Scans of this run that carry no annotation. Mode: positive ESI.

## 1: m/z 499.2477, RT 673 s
m/z (Th)|Intensity
195.097|1.00
209.078|0.69
497.267|0.64
311.149|0.60
251.123|0.58
499.249|0.58
193.084|0.56
123.040|0.56
179.071|0.54
137.055|0.54
181.083|0.53
223.094|0.52
197.078|0.50
237.112|0.48

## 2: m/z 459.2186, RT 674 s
m/z (Th)|Intensity
457.350|1.00
123.041|0.13
197.076|0.12
183.064|0.10
457.240|0.09
255.120|0.07
193.085|0.07
459.222|0.06
295.161|0.05
329.163|0.05

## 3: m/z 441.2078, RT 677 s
m/z (Th)|Intensity
123.040|1.00
295.152|0.48
237.108|0.47
197.077|0.45
209.077|0.39
239.090|0.35
211.090|0.31
267.121|0.30
439.232|0.28
181.083|0.27
195.095|0.27
179.071|0.26
252.094|0.26
193.082|0.25

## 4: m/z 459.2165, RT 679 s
m/z (Th)|Intensity
457.346|1.00
197.078|0.16
237.109|0.11
123.043|0.09
255.117|0.09
165.051|0.08
183.062|0.08
181.081|0.08
271.114|0.07
137.056|0.06
239.090|0.06
121.062|0.06
193.081|0.05
321.136|0.05

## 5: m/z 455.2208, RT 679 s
m/z (Th)|Intensity
123.041|1.00
193.082|0.52
209.077|0.49
181.081|0.48
325.166|0.40
137.057|0.36
197.077|0.33
323.148|0.33
179.105|0.31
267.121|0.31
295.156|0.31
121.062|0.29
453.237|0.29
163.073|0.28

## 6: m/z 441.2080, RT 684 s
m/z (Th)|Intensity
181.083|1.00
123.042|0.85
237.111|0.67
209.079|0.66
197.076|0.51
121.063|0.49
251.124|0.47
311.141|0.45
137.054|0.42
235.127|0.42
193.081|0.41
267.117|0.38
177.088|0.36
133.085|0.35

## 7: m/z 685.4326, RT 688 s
m/z (Th)|Intensity
685.433|1.00
683.630|0.30
123.040|0.14
181.083|0.10
211.093|0.09
683.558|0.09
309.160|0.07
311.147|0.07
425.213|0.06
209.077|0.06
339.144|0.06
253.104|0.05
281.134|0.05
291.113|0.05

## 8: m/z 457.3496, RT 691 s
m/z (Th)|Intensity
457.350|1.00
123.040|0.11
137.057|0.11
237.107|0.07
209.079|0.06
139.074|0.06
265.104|0.05
455.262|0.05
109.103|0.04

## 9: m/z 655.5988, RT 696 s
m/z (Th)|Intensity
655.598|1.00
181.086|0.07
267.117|0.05
123.042|0.04
195.101|0.04
255.112|0.04
653.366|0.04
653.579|0.04
271.118|0.04
209.078|0.04
237.108|0.04
193.081|0.04
653.319|0.03
293.173|0.03

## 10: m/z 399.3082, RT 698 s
m/z (Th)|Intensity
399.309|1.00
209.077|0.08
193.082|0.06
123.040|0.06
89.060|0.06
197.078|0.05
137.097|0.04
271.152|0.04
179.068|0.04
311.147|0.04
93.069|0.04
397.207|0.04

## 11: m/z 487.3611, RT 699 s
m/z (Th)|Intensity
487.361|1.00
281.137|0.06
137.055|0.05
197.079|0.05
209.079|0.04
179.068|0.04
485.343|0.04

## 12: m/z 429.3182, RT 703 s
m/z (Th)|Intensity
429.317|1.00
137.055|0.11
427.257|0.07
183.066|0.07
121.067|0.06
123.042|0.06
253.108|0.06

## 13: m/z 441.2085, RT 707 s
m/z (Th)|Intensity
123.041|1.00
267.120|0.59
181.080|0.45
221.115|0.43
137.059|0.41
195.102|0.40
251.126|0.39
211.093|0.36
197.081|0.34
235.130|0.33
237.115|0.33
439.194|0.31
177.086|0.30
179.104|0.30

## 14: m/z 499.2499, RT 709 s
m/z (Th)|Intensity
181.085|1.00
123.040|0.72
197.080|0.60
251.126|0.59
223.095|0.51
209.078|0.50
497.242|0.48
277.144|0.33
177.088|0.31
311.194|0.31
253.107|0.30
295.173|0.29

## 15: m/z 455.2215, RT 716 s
m/z (Th)|Intensity
237.108|1.00
123.040|0.71
251.121|0.64
195.099|0.61
137.056|0.57
181.084|0.48
209.076|0.48
121.063|0.43
267.116|0.37
179.068|0.37

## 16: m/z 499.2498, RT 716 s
m/z (Th)|Intensity
123.043|1.00
181.086|0.49
237.109|0.36
253.106|0.31
163.072|0.29
195.099|0.28
251.127|0.28
193.082|0.28
223.093|0.27
325.137|0.24
497.239|0.23
251.088|0.21
209.078|0.21
295.152|0.20

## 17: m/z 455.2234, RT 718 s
m/z (Th)|Intensity
123.040|1.00
455.226|0.61
197.078|0.57
193.085|0.54
181.083|0.45
237.111|0.43
267.124|0.43
223.096|0.33
279.116|0.33
309.131|0.31
121.061|0.30
209.081|0.25
295.146|0.25

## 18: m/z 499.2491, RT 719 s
m/z (Th)|Intensity
123.039|1.00
237.111|0.90
181.084|0.80
235.131|0.55
209.080|0.50
195.097|0.49
253.103|0.48
499.244|0.46
223.096|0.45
295.152|0.41
197.079|0.39
177.090|0.37
311.151|0.36
309.168|0.35

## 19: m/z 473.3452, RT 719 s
m/z (Th)|Intensity
473.346|1.00
137.057|0.11
197.076|0.10
123.040|0.10
471.339|0.08
209.076|0.08
255.120|0.08
271.113|0.07
165.051|0.05
181.083|0.05
251.087|0.05
237.107|0.05

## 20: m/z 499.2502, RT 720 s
m/z (Th)|Intensity
197.080|1.00
123.042|0.96
181.083|0.96
137.058|0.77
221.118|0.63
251.123|0.60
195.102|0.59
497.262|0.59
255.125|0.55
121.063|0.52
499.257|0.47
237.110|0.44
193.082|0.42
177.089|0.41

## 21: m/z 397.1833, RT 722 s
m/z (Th)|Intensity
209.079|1.00
123.042|0.77
397.186|0.75
267.123|0.64
223.095|0.56
137.056|0.52
193.083|0.52
221.115|0.44
237.106|0.40
82.945|0.38
121.063|0.36
281.134|0.33
100.074|0.32
163.076|0.32

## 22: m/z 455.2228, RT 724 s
m/z (Th)|Intensity
123.042|1.00
181.085|0.74
193.085|0.53
195.099|0.50
267.121|0.50
210.082|0.42
223.097|0.41
207.097|0.36
237.109|0.36
209.079|0.36
453.354|0.36
197.077|0.34
235.097|0.33
179.072|0.31

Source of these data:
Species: Homo sapiens
Instrument: maXis
Study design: Human urine from 10 individuals was aliquoted in biological triplicates and stored under five different conditions. The study compares how storage method affects the urine metabolome.
Sample: material: urine; treatment: storage in freezer for 1 month
Dataset: Urine Storage Study 5.16.22
Repository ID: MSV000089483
